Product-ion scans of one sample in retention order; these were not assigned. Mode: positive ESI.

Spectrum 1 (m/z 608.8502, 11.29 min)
x: [607.349, 540.343, 473.326, 405.296, 404.914, 376.951, 336.924, 333.949, 271.080, 268.938, 265.960, 242.928, 238.952, 226.951, 200.950, 197.975, 135.005, 133.102, 132.987, 131.993, 128.954, 90.981]
I: [891, 990, 693, 1056, 726, 842, 1486, 842, 776, 726, 2278, 809, 710, 5181, 10000, 759, 1122, 809, 710, 1072, 792, 726]

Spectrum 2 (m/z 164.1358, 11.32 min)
x: [150.123, 149.119, 148.112, 146.096, 146.076, 136.108, 135.103, 135.077, 134.165, 134.096, 133.089, 132.080, 131.080, 123.099, 121.080, 120.079, 119.076, 107.073, 106.064, 105.054, 104.046, 94.067]
I: [661, 2908, 1766, 625, 577, 1478, 10000, 685, 541, 6455, 781, 589, 829, 685, 541, 1550, 649, 505, 697, 637, 781, 637]

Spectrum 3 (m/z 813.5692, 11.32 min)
x: [551.910, 472.901, 465.221, 446.899, 430.899, 422.884, 405.925, 404.911, 401.952, 381.291, 375.935, 362.935, 341.016, 336.928, 312.977, 311.026, 270.985, 265.959, 238.986, 226.949, 184.070, 150.127]
I: [2730, 6989, 2777, 2777, 2639, 2868, 2639, 6062, 3980, 2868, 3609, 2777, 2730, 6157, 3148, 3148, 3100, 2868, 2500, 10000, 2545, 3239]

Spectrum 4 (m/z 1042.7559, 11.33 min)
x: [1039.834, 839.865, 838.836, 772.821, 770.828, 702.859, 692.836, 635.889, 634.880, 631.310, 624.846, 566.883, 543.336, 523.449, 498.901, 497.896, 430.913, 363.943, 362.927, 227.958, 226.950, 120.988]
I: [1082, 1104, 2340, 1170, 2119, 1368, 1170, 1987, 4570, 1302, 1060, 6313, 1126, 1192, 4216, 1126, 5410, 1589, 2252, 1302, 10000, 1214]

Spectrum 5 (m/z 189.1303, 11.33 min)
x: [174.134, 173.109, 161.114, 160.111, 159.087, 153.134, 150.127, 149.119, 148.110, 146.080, 134.095, 132.078, 119.074, 91.053]
I: [2334, 1199, 2240, 2113, 1356, 599, 1862, 7192, 2272, 1420, 10000, 1451, 1483, 1451]

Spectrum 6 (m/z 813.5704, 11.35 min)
x: [811.441, 786.857, 545.870, 540.878, 452.278, 446.957, 431.901, 430.911, 404.910, 402.887, 340.012, 336.923, 317.148, 294.929, 270.948, 265.960, 242.915, 226.953, 158.964, 150.126, 135.102, 132.987]
I: [3599, 2665, 2533, 2443, 2400, 2755, 2710, 5155, 5685, 2533, 2755, 4800, 2400, 2355, 2843, 2755, 2533, 7818, 3909, 10000, 2533, 2577]

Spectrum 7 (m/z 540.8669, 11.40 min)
x: [538.601, 472.326, 399.126, 387.193, 362.926, 351.272, 337.047, 336.146, 320.874, 315.234, 302.206, 243.931, 235.095, 226.951, 217.093, 200.950, 197.964, 160.957, 158.963, 135.002, 129.985, 90.975]
I: [1007, 1007, 1229, 1376, 1057, 1621, 1327, 1696, 1327, 1327, 1327, 1179, 1081, 3047, 1425, 10000, 1007, 1229, 1965, 1179, 2751, 1057]

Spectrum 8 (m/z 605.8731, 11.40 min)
x: [566.442, 501.402, 437.879, 422.880, 404.920, 400.913, 379.936, 368.892, 336.924, 330.213, 283.276, 267.055, 266.963, 265.960, 227.955, 226.953, 216.917, 200.950, 183.099, 141.956, 129.985, 119.002]
I: [1283, 1492, 1361, 1649, 1283, 1466, 1414, 1361, 2356, 1885, 1309, 1519, 1256, 5210, 1335, 3247, 1283, 10000, 1780, 1283, 3193, 1388]

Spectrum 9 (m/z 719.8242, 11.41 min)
x: [687.920, 656.580, 584.878, 540.882, 513.146, 469.923, 457.301, 425.134, 362.921, 352.885, 311.928, 311.124, 310.922, 294.932, 270.982, 266.974, 265.971, 243.935, 226.950, 200.943, 129.990, 90.977]
I: [1070, 1129, 1031, 1129, 1187, 1343, 992, 1089, 2081, 1012, 1926, 1226, 1809, 1206, 1284, 1050, 1498, 1595, 10000, 1050, 2042, 1245]

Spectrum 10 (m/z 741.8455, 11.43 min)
x: [708.468, 568.862, 472.909, 469.926, 467.208, 432.910, 404.913, 401.947, 400.919, 362.925, 353.088, 336.926, 318.242, 268.935, 265.964, 239.040, 226.951, 205.084, 200.951, 158.964, 131.010, 107.964]
I: [1466, 1440, 1840, 1387, 1627, 1333, 2480, 2134, 1387, 4988, 1466, 6211, 1306, 1520, 10000, 1387, 8638, 1306, 3201, 2720, 1306, 1281]

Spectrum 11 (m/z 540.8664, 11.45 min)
x: [539.274, 538.544, 492.267, 442.341, 408.141, 390.874, 321.204, 272.059, 265.964, 255.057, 242.924, 230.932, 227.959, 226.958, 214.962, 202.057, 200.954, 197.976, 136.007, 135.005, 132.986, 129.986]
I: [1124, 703, 1265, 743, 743, 803, 1044, 844, 944, 944, 823, 984, 1185, 2089, 763, 1144, 10000, 1024, 703, 763, 1144, 1908]

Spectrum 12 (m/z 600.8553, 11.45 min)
x: [598.922, 597.608, 566.886, 559.170, 541.916, 533.076, 498.900, 495.066, 431.923, 430.914, 400.984, 362.928, 320.986, 302.243, 301.202, 294.937, 267.093, 249.164, 226.951, 219.102, 207.143, 158.964]
I: [1989, 1344, 1625, 1512, 1400, 1428, 2437, 1372, 1456, 5518, 1793, 3389, 1372, 7114, 1400, 1653, 1541, 1484, 10000, 1484, 1989, 3474]

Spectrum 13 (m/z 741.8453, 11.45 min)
x: [739.546, 693.437, 605.506, 439.124, 430.905, 401.953, 353.056, 352.910, 337.155, 336.928, 311.927, 308.999, 294.238, 270.980, 269.953, 267.988, 265.963, 243.933, 226.953, 200.952, 197.976, 158.964]
I: [1868, 1868, 1898, 1836, 4082, 1804, 2089, 1804, 1804, 2595, 2437, 1741, 2216, 2341, 2057, 1836, 5127, 1741, 10000, 4683, 2025, 3450]

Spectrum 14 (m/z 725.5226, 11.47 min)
x: [723.449, 692.473, 687.455, 685.443, 660.839, 630.949, 605.878, 543.307, 540.872, 489.251, 394.305, 385.209, 366.913, 362.935, 355.179, 336.932, 294.945, 293.140, 230.941, 226.953, 200.992, 158.961]
I: [2833, 3832, 3278, 4111, 2943, 3110, 2833, 3333, 3222, 3612, 2943, 3389, 3278, 7664, 2887, 5610, 2943, 3668, 3278, 10000, 3166, 6722]

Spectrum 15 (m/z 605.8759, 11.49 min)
x: [602.586, 595.844, 543.516, 537.450, 404.909, 336.926, 309.990, 294.948, 292.241, 273.131, 268.945, 265.961, 252.875, 233.044, 230.923, 230.064, 226.951, 220.131, 200.954, 197.976, 158.965, 129.987]
I: [1235, 1210, 1407, 1357, 1827, 1185, 1852, 1555, 1235, 1432, 1185, 2642, 1456, 1357, 1136, 1407, 5137, 1432, 10000, 3333, 2371, 1581]

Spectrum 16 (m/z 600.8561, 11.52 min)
x: [498.891, 477.234, 430.921, 371.169, 362.928, 352.895, 326.893, 294.931, 282.953, 281.943, 266.960, 265.969, 242.927, 237.109, 227.962, 226.951, 218.934, 201.108, 200.952, 191.029, 158.964, 128.953]
I: [1459, 1202, 1030, 1008, 1910, 1159, 1094, 2189, 1331, 987, 1137, 987, 1266, 1180, 1137, 10000, 1266, 987, 1030, 1094, 5171, 1052]

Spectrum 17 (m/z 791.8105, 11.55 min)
x: [770.885, 702.865, 634.876, 608.862, 566.892, 540.882, 537.902, 518.423, 488.890, 448.928, 447.900, 435.403, 430.912, 401.916, 364.941, 362.928, 317.902, 294.943, 270.980, 261.116, 226.952, 158.965]
I: [2007, 1740, 1605, 1672, 2408, 2140, 1705, 1572, 2241, 1705, 1538, 2107, 3110, 1840, 1538, 2876, 1907, 1907, 1672, 1572, 10000, 1772]

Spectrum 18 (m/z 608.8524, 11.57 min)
x: [607.091, 605.415, 588.339, 535.323, 504.469, 503.406, 404.917, 336.930, 319.237, 265.959, 255.126, 249.147, 239.960, 237.147, 227.953, 226.951, 200.950, 174.933, 159.042, 158.965, 135.003, 132.976]
I: [1204, 889, 833, 833, 981, 1019, 963, 3000, 870, 2278, 815, 926, 815, 981, 797, 4185, 10000, 870, 778, 1037, 908, 908]

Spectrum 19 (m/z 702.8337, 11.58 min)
x: [603.387, 566.879, 498.892, 434.888, 432.946, 431.927, 430.911, 428.389, 427.199, 364.919, 363.005, 362.923, 296.945, 294.940, 251.113, 227.957, 226.949, 226.838, 159.959, 158.963, 123.114, 90.981]
I: [247, 314, 247, 290, 358, 440, 1674, 266, 295, 285, 305, 2983, 266, 1600, 247, 425, 10000, 295, 261, 1450, 266, 266]

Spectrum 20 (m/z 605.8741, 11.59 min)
x: [515.884, 404.919, 362.925, 336.927, 333.955, 304.965, 294.937, 267.959, 265.959, 249.140, 245.150, 235.155, 227.950, 226.951, 206.115, 200.951, 198.981, 197.971, 158.960, 129.985, 109.096, 107.964]
I: [1449, 1810, 1560, 2062, 1337, 1421, 1588, 1476, 1643, 1532, 1782, 1476, 1532, 5098, 3677, 10000, 1782, 2812, 5430, 2617, 1421, 1615]

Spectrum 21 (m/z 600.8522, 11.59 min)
x: [584.438, 566.887, 531.395, 472.891, 431.915, 430.909, 404.907, 396.886, 362.927, 354.891, 320.264, 301.133, 294.949, 244.982, 227.953, 226.950, 206.110, 200.954, 197.974, 184.132, 165.109, 158.964]
I: [848, 1038, 934, 831, 1229, 3911, 1090, 917, 2612, 917, 986, 831, 1038, 1142, 1436, 10000, 1090, 848, 848, 934, 1124, 1833]

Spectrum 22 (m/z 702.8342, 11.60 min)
x: [670.935, 567.972, 566.893, 563.499, 495.429, 447.896, 436.887, 431.918, 430.911, 414.268, 369.151, 363.931, 362.924, 297.028, 295.946, 294.938, 243.946, 227.956, 226.950, 158.964, 155.039, 153.072]
I: [297, 321, 316, 253, 263, 224, 273, 438, 1144, 238, 214, 389, 3225, 248, 234, 1533, 297, 428, 10000, 1284, 307, 224]

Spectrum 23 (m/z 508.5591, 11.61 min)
x: [505.397, 505.259, 504.802, 503.708, 468.316, 463.303, 441.295, 440.990, 392.202, 372.151, 371.154, 366.895, 315.131, 271.083, 256.299, 242.280, 230.936, 226.956, 216.934, 200.955, 158.954, 129.982]
I: [5764, 4000, 4942, 3885, 3885, 6473, 8473, 6473, 3648, 4354, 10000, 5764, 3530, 4824, 5530, 6121, 3530, 6588, 5179, 5297, 3885, 4118]

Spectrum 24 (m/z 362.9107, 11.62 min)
x: [361.256, 361.244, 361.229, 347.178, 320.115, 317.209, 305.130, 287.118, 242.058, 240.049, 233.058, 232.057, 230.061, 227.034, 226.953, 214.048, 206.128, 160.073, 158.964, 150.130, 90.979]
I: [919, 466, 617, 645, 919, 480, 521, 439, 754, 754, 631, 1577, 1700, 562, 1331, 754, 480, 261, 10000, 617, 1810]

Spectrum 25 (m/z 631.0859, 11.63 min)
x: [472.906, 443.926, 430.907, 377.230, 363.936, 362.918, 351.172, 337.918, 306.181, 295.963, 294.939, 286.909, 271.022, 263.202, 227.958, 226.951, 220.919, 216.916, 158.964, 156.991, 153.048, 86.094]
I: [424, 373, 650, 381, 442, 1543, 407, 399, 451, 407, 1014, 537, 520, 459, 442, 10000, 424, 580, 2998, 390, 468, 355]

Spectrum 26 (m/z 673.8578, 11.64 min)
x: [671.520, 606.968, 603.418, 580.420, 519.500, 516.890, 436.874, 430.915, 401.927, 362.918, 337.922, 336.926, 302.172, 294.947, 265.960, 264.962, 247.128, 226.953, 200.951, 158.961, 129.989, 120.986]
I: [1610, 1517, 1733, 1486, 1425, 1610, 1919, 2664, 1672, 2415, 1486, 4644, 1548, 1919, 8296, 1517, 1486, 10000, 6099, 2693, 1888, 1610]

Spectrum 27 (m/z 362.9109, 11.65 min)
x: [361.234, 361.139, 321.241, 291.247, 279.121, 277.034, 273.083, 242.048, 240.052, 233.067, 232.054, 230.056, 226.948, 191.023, 158.963, 149.117, 90.974]
I: [920, 1151, 1202, 1100, 1278, 1176, 920, 1048, 1074, 1484, 1611, 2891, 5806, 1176, 10000, 1432, 1048]

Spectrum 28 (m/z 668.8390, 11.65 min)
x: [634.871, 584.358, 566.885, 558.861, 533.464, 498.900, 482.410, 462.885, 435.874, 432.904, 430.911, 397.078, 362.929, 352.889, 337.921, 327.028, 297.293, 294.945, 242.938, 226.994, 226.950, 158.963]
I: [1919, 1038, 1219, 1715, 1129, 5146, 1241, 1265, 1512, 1083, 4717, 1196, 8306, 1061, 1241, 1083, 1310, 1783, 1174, 1151, 10000, 3589]

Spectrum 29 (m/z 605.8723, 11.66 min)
x: [603.415, 592.842, 537.424, 378.924, 336.931, 336.294, 322.216, 267.977, 266.961, 265.961, 242.922, 234.924, 226.950, 201.958, 200.956, 198.973, 197.978, 178.104, 158.961, 129.986, 125.930, 76.971]
I: [1566, 1533, 1801, 1899, 3201, 1801, 2367, 1533, 1801, 5864, 1666, 1533, 10000, 1600, 8398, 1833, 2000, 1801, 3066, 6299, 1733, 1733]

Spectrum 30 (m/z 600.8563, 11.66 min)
x: [599.026, 567.850, 558.504, 534.450, 533.451, 532.862, 498.896, 432.913, 431.928, 430.913, 403.296, 382.295, 362.924, 336.927, 329.241, 291.118, 265.986, 244.971, 227.970, 226.950, 200.953, 158.962]
I: [985, 795, 814, 1970, 2197, 928, 2253, 833, 1364, 2690, 1023, 1099, 4336, 1648, 1250, 852, 1250, 833, 1004, 10000, 1174, 4526]

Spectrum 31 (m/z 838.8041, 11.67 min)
x: [770.844, 769.566, 706.444, 703.513, 653.362, 634.855, 570.880, 566.887, 522.607, 499.896, 498.897, 431.910, 430.914, 364.931, 363.923, 362.926, 294.935, 267.137, 226.949, 175.039, 158.962, 135.008]
I: [842, 382, 421, 390, 414, 562, 398, 2216, 374, 733, 1716, 1217, 10000, 445, 718, 5786, 1311, 398, 7769, 452, 445, 585]

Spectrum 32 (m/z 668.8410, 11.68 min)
x: [666.434, 600.913, 567.889, 566.883, 498.903, 493.201, 464.873, 462.914, 445.332, 431.923, 430.911, 411.131, 387.977, 363.947, 362.923, 294.967, 265.957, 251.726, 226.950, 216.923, 200.943, 158.960]
I: [2032, 1705, 1639, 2098, 1803, 2197, 1672, 1606, 1509, 1705, 4854, 1541, 1639, 3967, 3247, 1672, 1639, 1541, 10000, 2098, 2394, 2229]

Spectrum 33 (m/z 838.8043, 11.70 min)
x: [764.226, 702.882, 642.894, 635.859, 600.825, 566.880, 501.883, 498.901, 431.911, 430.915, 427.217, 426.181, 364.933, 363.927, 362.926, 361.972, 317.085, 300.096, 295.938, 294.936, 226.949, 158.958]
I: [432, 791, 598, 552, 662, 2052, 432, 3633, 1693, 10000, 607, 451, 947, 561, 7441, 469, 488, 442, 570, 1417, 8950, 1766]

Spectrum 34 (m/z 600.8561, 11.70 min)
x: [598.481, 598.364, 567.890, 566.887, 533.448, 499.914, 498.900, 434.869, 431.940, 430.910, 395.204, 363.936, 362.925, 336.922, 294.941, 227.949, 226.950, 200.954, 197.969, 182.965, 159.972, 152.082]
I: [861, 1467, 803, 959, 1625, 803, 1389, 978, 1037, 5264, 1213, 822, 3250, 939, 1448, 1037, 10000, 920, 861, 803, 1194, 861]

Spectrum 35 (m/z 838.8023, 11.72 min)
x: [791.572, 776.803, 703.842, 695.829, 634.867, 566.886, 498.902, 443.255, 432.914, 431.914, 430.913, 430.774, 364.927, 363.930, 362.924, 336.926, 294.936, 276.927, 242.928, 227.956, 226.949, 158.963]
I: [447, 464, 558, 464, 1340, 782, 2096, 533, 730, 455, 8281, 481, 558, 687, 6631, 472, 1039, 490, 455, 1048, 10000, 1125]

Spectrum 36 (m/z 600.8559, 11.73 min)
x: [598.509, 568.879, 566.890, 498.898, 467.313, 462.879, 456.943, 430.909, 409.276, 368.868, 364.950, 362.924, 358.010, 352.907, 328.894, 303.230, 259.204, 243.943, 227.956, 226.950, 200.951, 158.968]
I: [1151, 1151, 1193, 2029, 1339, 1298, 1255, 2971, 1444, 1130, 1298, 3264, 1130, 1255, 1946, 1193, 1255, 1171, 1758, 10000, 1234, 2322]

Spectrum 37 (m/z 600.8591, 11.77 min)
x: [599.314, 598.896, 557.019, 533.271, 498.901, 467.220, 464.892, 447.903, 430.916, 375.173, 362.925, 354.886, 336.939, 323.172, 310.922, 294.932, 265.975, 227.958, 226.981, 226.947, 218.916, 158.961]
I: [1081, 1057, 1204, 1597, 1155, 1254, 1278, 1400, 5674, 1376, 3931, 1081, 1499, 1229, 1425, 3145, 1572, 1327, 1057, 10000, 1254, 5063]

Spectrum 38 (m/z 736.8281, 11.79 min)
x: [711.115, 672.943, 634.877, 634.859, 624.896, 603.007, 600.883, 568.585, 566.885, 540.864, 521.374, 498.906, 469.925, 464.938, 430.911, 364.920, 362.919, 311.926, 294.940, 226.949, 158.963, 108.947]
I: [1136, 1309, 1260, 1704, 1210, 1111, 1136, 1160, 1926, 1432, 1357, 3086, 1086, 1235, 2074, 1235, 4863, 1284, 2766, 10000, 4026, 1260]

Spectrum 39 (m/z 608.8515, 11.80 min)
x: [538.453, 425.290, 404.918, 378.905, 362.916, 336.921, 270.976, 268.950, 267.976, 266.955, 265.954, 264.153, 260.890, 226.948, 201.948, 200.947, 193.081, 172.121, 158.961, 132.991, 129.984, 109.020]
I: [1011, 989, 1074, 969, 1389, 1305, 1095, 1053, 1242, 1284, 2505, 1011, 989, 2568, 1179, 10000, 947, 1348, 1790, 1263, 1663, 1053]

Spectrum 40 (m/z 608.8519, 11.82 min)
x: [605.538, 582.865, 523.286, 487.412, 475.070, 447.899, 443.944, 431.896, 406.919, 404.908, 402.938, 362.913, 339.164, 337.949, 336.926, 333.951, 270.968, 265.964, 242.930, 226.953, 200.949, 132.984]
I: [1705, 1589, 1705, 1387, 1416, 1589, 1473, 1995, 1792, 9507, 1532, 1965, 1503, 1849, 10000, 1445, 2773, 3093, 2109, 6733, 3816, 1503]

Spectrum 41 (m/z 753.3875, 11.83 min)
x: [750.319, 712.376, 711.382, 710.380, 703.447, 687.435, 686.436, 685.428, 570.886, 498.889, 467.875, 464.901, 414.939, 401.964, 401.900, 310.926, 286.944, 265.956, 243.939, 227.951, 226.950, 158.961]
I: [815, 1030, 1069, 1016, 709, 4319, 10000, 9316, 802, 735, 668, 749, 695, 829, 842, 695, 668, 749, 682, 655, 4653, 1177]

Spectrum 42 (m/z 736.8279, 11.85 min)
x: [689.583, 647.905, 608.901, 589.575, 589.454, 571.227, 568.927, 566.905, 515.889, 499.904, 463.084, 459.911, 434.904, 430.926, 410.878, 362.943, 362.866, 349.670, 294.948, 265.963, 226.959, 158.968]
I: [1360, 1541, 1360, 1450, 1813, 1329, 1360, 1541, 1389, 1329, 1420, 1571, 1541, 10000, 1571, 3867, 1299, 1420, 1602, 1389, 8643, 3293]

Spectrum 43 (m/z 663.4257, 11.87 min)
x: [661.590, 609.466, 608.456, 607.447, 552.388, 551.382, 514.948, 497.312, 496.315, 495.310, 481.885, 442.985, 441.244, 434.381, 362.961, 354.365, 352.933, 284.945, 267.990, 226.973, 217.103, 216.953]
I: [1044, 2739, 4827, 9043, 2783, 10000, 1087, 1130, 1826, 6411, 1392, 1000, 1000, 978, 978, 1022, 1108, 1000, 1108, 3760, 1239, 1283]

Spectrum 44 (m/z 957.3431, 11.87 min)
x: [824.435, 805.222, 753.490, 686.511, 685.508, 601.309, 578.379, 566.957, 550.036, 507.316, 506.268, 430.945, 395.014, 362.956, 297.199, 294.968, 293.147, 265.985, 228.979, 226.972, 158.980, 95.026]
I: [1131, 1331, 1219, 1241, 2461, 1153, 1708, 1331, 1153, 1287, 1219, 2328, 1241, 2595, 1353, 6274, 1241, 1198, 1530, 10000, 3438, 1375]

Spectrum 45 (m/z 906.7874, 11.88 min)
x: [842.995, 702.980, 659.687, 634.971, 566.985, 505.272, 499.996, 498.984, 443.341, 432.990, 431.980, 430.984, 362.985, 295.981, 294.987, 245.136, 243.991, 227.985, 226.989, 190.964, 158.993, 107.982]
I: [635, 1006, 667, 742, 2754, 731, 1123, 2267, 646, 815, 1006, 10000, 8081, 625, 752, 551, 625, 551, 3115, 604, 2151, 625]

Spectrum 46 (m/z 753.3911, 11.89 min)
x: [745.003, 712.513, 711.502, 710.505, 709.725, 687.554, 686.793, 686.552, 685.546, 550.460, 472.975, 469.984, 414.982, 411.181, 379.980, 362.989, 311.980, 294.983, 259.045, 226.987, 158.988, 90.990]
I: [1337, 2316, 4277, 2450, 1180, 3965, 1247, 7393, 10000, 1180, 1158, 1225, 1180, 1158, 1270, 3362, 1247, 1270, 1759, 2830, 1158, 1158]

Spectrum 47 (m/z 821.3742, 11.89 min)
x: [697.601, 690.977, 687.554, 686.555, 685.548, 483.295, 469.996, 453.219, 434.958, 431.974, 430.985, 404.989, 402.001, 362.975, 336.979, 308.311, 281.978, 274.132, 259.962, 226.987, 158.988, 157.111]
I: [1656, 1560, 2708, 6528, 10000, 1497, 1401, 1720, 1783, 1752, 3218, 1752, 1879, 1720, 1592, 1975, 1592, 1910, 1560, 7197, 2261, 1752]

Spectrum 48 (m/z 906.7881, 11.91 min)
x: [771.022, 770.976, 707.153, 702.992, 634.976, 566.977, 550.030, 499.982, 498.984, 460.058, 431.980, 430.985, 430.932, 367.105, 362.986, 294.994, 246.143, 243.981, 227.989, 226.987, 217.161, 158.991]
I: [908, 883, 807, 1438, 1311, 3418, 858, 1009, 5371, 769, 1488, 10000, 706, 693, 5625, 706, 731, 719, 719, 5498, 782, 2231]

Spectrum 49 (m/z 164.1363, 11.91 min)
x: [164.138, 162.130, 149.142, 148.136, 146.124, 146.100, 136.131, 135.126, 134.889, 134.119, 133.962, 132.101, 122.115, 121.107, 120.100, 118.088, 117.078, 108.100, 107.103, 94.079, 93.072, 91.072]
I: [872, 536, 2480, 1796, 791, 898, 1622, 10000, 563, 6958, 751, 657, 898, 1394, 1809, 536, 550, 630, 603, 617, 818, 684]

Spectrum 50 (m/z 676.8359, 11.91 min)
x: [638.949, 608.982, 582.993, 566.999, 540.979, 515.965, 498.968, 472.980, 405.980, 404.980, 402.004, 379.974, 362.991, 339.017, 338.981, 336.984, 268.983, 267.002, 266.003, 226.988, 200.983, 106.971]
I: [1417, 2888, 2167, 1805, 1361, 1361, 1444, 2417, 1472, 6279, 3389, 1777, 2444, 1694, 1444, 10000, 1528, 1945, 2306, 7026, 2612, 1722]

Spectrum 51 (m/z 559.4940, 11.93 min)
x: [557.526, 557.491, 557.458, 516.570, 425.176, 379.202, 375.359, 366.939, 361.349, 339.962, 298.940, 282.982, 275.235, 226.974, 218.941, 217.103, 216.941, 202.982, 197.108, 179.121, 164.983, 158.978]
I: [3490, 2396, 2552, 1980, 2292, 1980, 2814, 2084, 2448, 2918, 2448, 4324, 3022, 8128, 4948, 3022, 10000, 2136, 2814, 3386, 2032, 5576]

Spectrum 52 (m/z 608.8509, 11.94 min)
x: [576.958, 472.944, 446.973, 430.953, 405.953, 404.953, 401.968, 362.961, 336.960, 271.007, 268.971, 267.990, 265.988, 265.130, 242.948, 227.974, 226.971, 201.968, 200.970, 177.140, 158.978, 91.005]
I: [1954, 2769, 1890, 2019, 2052, 4690, 3291, 2507, 10000, 3682, 2085, 2216, 3940, 1921, 3127, 1890, 4690, 2800, 5698, 1921, 4756, 1890]

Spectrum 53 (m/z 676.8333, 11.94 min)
x: [673.671, 576.943, 540.940, 538.973, 508.006, 498.954, 493.108, 474.991, 472.949, 469.967, 430.951, 406.981, 404.956, 401.970, 336.959, 298.947, 294.959, 268.994, 268.967, 265.990, 226.971, 200.972]
I: [2263, 2263, 2365, 1926, 2061, 2196, 2230, 2433, 4189, 2433, 3345, 2129, 2905, 3513, 10000, 2230, 1926, 2061, 2230, 3345, 8042, 5000]

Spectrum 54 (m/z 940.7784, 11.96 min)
x: [838.887, 826.523, 786.862, 761.715, 702.915, 673.884, 635.909, 566.898, 537.931, 519.388, 511.936, 499.899, 498.914, 432.919, 430.930, 362.930, 318.972, 295.147, 294.948, 265.969, 243.939, 226.958]
I: [1776, 1495, 1714, 1495, 1589, 1495, 2087, 1682, 1807, 1652, 1526, 1526, 3240, 1776, 4485, 1652, 1464, 1558, 2710, 1526, 1620, 10000]

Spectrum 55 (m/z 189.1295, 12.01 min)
x: [175.140, 174.146, 173.132, 160.123, 159.110, 150.148, 149.947, 149.140, 148.134, 148.023, 136.065, 135.123, 134.114, 133.128, 91.076, 62.941]
I: [1324, 958, 3127, 3296, 958, 3577, 591, 5942, 1605, 1240, 507, 1971, 10000, 1324, 1605, 1465]

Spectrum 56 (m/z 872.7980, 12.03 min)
x: [805.634, 803.963, 771.930, 702.949, 702.941, 687.712, 634.942, 566.939, 522.258, 447.411, 430.960, 394.934, 362.962, 339.068, 329.274, 308.895, 296.962, 294.969, 265.987, 228.970, 226.971, 158.978]
I: [1066, 1127, 1147, 2622, 1066, 1332, 1968, 1311, 1086, 1332, 2234, 1045, 4407, 1066, 1168, 1045, 1394, 1188, 1127, 1168, 10000, 2418]

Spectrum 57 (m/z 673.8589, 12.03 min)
x: [671.651, 662.898, 522.645, 447.946, 439.269, 430.953, 379.954, 336.956, 333.982, 306.197, 266.159, 265.985, 263.151, 243.959, 227.977, 226.973, 200.973, 158.980, 153.855, 130.005, 123.049, 106.962]
I: [2280, 1637, 1433, 1404, 1521, 1637, 1608, 5146, 1433, 3127, 1783, 10000, 1404, 1637, 1637, 6401, 5498, 6753, 1578, 2135, 1404, 1754]

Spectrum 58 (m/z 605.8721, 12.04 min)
x: [543.520, 531.459, 467.425, 441.365, 434.933, 375.294, 367.332, 362.962, 361.266, 336.957, 294.969, 280.294, 266.990, 265.988, 227.972, 226.972, 201.163, 200.970, 197.993, 158.978, 129.999, 128.967]
I: [826, 1101, 1027, 862, 917, 844, 936, 1046, 826, 881, 1412, 1027, 3523, 3982, 807, 5356, 826, 10000, 1597, 972, 1138, 862]

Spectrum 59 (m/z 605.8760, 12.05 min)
x: [603.396, 540.901, 511.995, 365.340, 361.167, 336.919, 333.151, 316.842, 304.971, 302.948, 294.934, 265.960, 264.930, 226.953, 218.919, 209.955, 200.954, 194.999, 187.146, 174.934, 129.988, 122.982]
I: [1619, 1746, 1492, 2095, 1396, 2666, 1619, 1904, 1460, 1873, 1428, 4221, 1650, 5967, 1523, 1841, 10000, 1841, 1682, 1396, 2952, 1587]

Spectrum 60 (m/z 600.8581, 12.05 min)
x: [582.889, 570.854, 567.895, 566.886, 553.246, 502.885, 498.905, 467.165, 431.061, 430.917, 419.879, 411.064, 404.918, 394.893, 363.938, 362.927, 333.267, 326.898, 270.986, 227.959, 226.951, 158.963]
I: [1068, 1047, 1643, 1396, 1047, 1006, 2710, 1068, 1355, 2812, 1212, 1027, 1294, 1171, 1191, 6797, 1315, 1827, 1232, 1047, 10000, 1951]

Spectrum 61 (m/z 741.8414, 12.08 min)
x: [560.506, 556.790, 501.869, 469.919, 438.972, 430.912, 404.914, 401.940, 363.941, 362.932, 336.929, 311.940, 293.146, 266.959, 265.964, 243.941, 226.952, 200.953, 174.943, 158.964, 137.128, 129.989]
I: [1846, 2114, 2013, 3323, 2013, 2281, 2852, 1846, 1913, 3188, 9897, 1879, 2316, 3892, 4294, 1846, 10000, 4094, 1946, 1980, 1980, 1812]

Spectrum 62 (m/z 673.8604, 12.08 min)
x: [663.203, 640.849, 606.504, 605.426, 543.366, 437.185, 430.917, 420.870, 404.895, 401.940, 401.210, 400.883, 363.937, 336.926, 294.935, 268.942, 265.962, 226.950, 221.968, 200.951, 158.961, 129.985]
I: [1420, 1484, 1677, 1807, 1710, 1420, 1548, 1516, 3225, 2451, 1548, 1484, 1968, 3904, 1903, 1516, 5420, 9224, 1484, 10000, 1613, 3838]

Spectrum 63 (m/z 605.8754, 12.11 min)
x: [603.402, 541.345, 456.821, 445.282, 434.895, 401.967, 370.071, 362.931, 349.262, 336.927, 306.986, 294.934, 266.963, 265.963, 243.941, 240.053, 226.952, 200.949, 198.980, 183.167, 158.962, 129.986]
I: [1987, 1832, 1490, 1522, 1708, 1615, 1553, 1740, 1895, 3479, 1677, 2361, 1522, 10000, 3479, 1522, 4192, 6924, 1863, 1832, 3167, 5684]

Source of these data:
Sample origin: Acropora yongei
Acquired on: maXis
Method: C18 UPLC, positive ESI, maXis Q-TOF
Extract: 70% methanol
Material: coral tissue extract
Title: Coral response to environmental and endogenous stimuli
